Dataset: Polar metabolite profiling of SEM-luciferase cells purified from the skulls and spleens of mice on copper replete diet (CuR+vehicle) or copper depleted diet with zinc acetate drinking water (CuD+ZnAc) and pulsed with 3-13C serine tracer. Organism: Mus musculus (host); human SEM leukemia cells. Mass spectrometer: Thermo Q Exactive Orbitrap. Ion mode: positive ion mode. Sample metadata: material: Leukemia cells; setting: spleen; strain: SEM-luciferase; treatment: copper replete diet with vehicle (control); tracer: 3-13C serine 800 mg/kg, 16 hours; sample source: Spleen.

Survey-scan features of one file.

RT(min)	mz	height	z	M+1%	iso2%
8.28	130.009	5.2e5	-	-	-
8.28	229.114	5.0e5	-	-	-
8.28	102.074	4.6e5	-	-	-
8.28	419.059	4.1e5	-	-	-
8.28	104.118	3.0e5	-	-	-
8.28	379.068	2.5e5	-	-	-
8.28	159.112	2.2e5	-	-	-
8.30	190.118	6.3e5	-	-	-
8.30	173.091	3.7e5	-	-	-
8.30	444.070	3.7e5	-	-	-
8.30	158.096	3.5e5	-	-	-
8.30	118.049	2.8e5	-	-	-
8.31	500.025	6.8e5	-	-	-
8.31	147.063	4.1e5	-	-	-
8.31	147.059	2.1e5	-	-	-
8.33	147.087	5.0e5	-	-	-
8.33	289.002	3.2e5	-	-	-
8.35	663.419	2.2e5	-	-	-
8.35	75.099	1.8e5	-	-	-
8.35	433.070	1.5e5	-	-	-
8.37	361.166	1.1e6	-	-	-
8.37	228.087	7.4e5	-	-	-
8.37	113.023	4.2e5	-	-	-
8.37	377.010	3.1e5	-	-	-
8.37	214.089	2.6e5	-	-	-
8.37	789.588	2.4e5	-	-	-
8.39	129.018	1.2e6	-	-	-
8.39	106.111	1.1e6	-	-	-
8.39	95.012	8.5e5	-	-	-
8.39	233.072	4.4e5	-	-	-
8.39	344.050	3.9e5	-	-	-
8.39	253.086	3.3e5	-	-	-
8.39	154.049	2.9e5	-	-	-
8.39	204.085	2.9e5	-	-	-
8.39	338.071	2.8e5	-	-	-
8.39	482.375	2.8e5	-	-	-
8.39	218.063	2.1e5	-	-	-
8.39	278.078	1.8e5	-	-	-
8.41	666.097	9.2e5	-	-	-
8.41	394.057	7.4e5	-	-	-
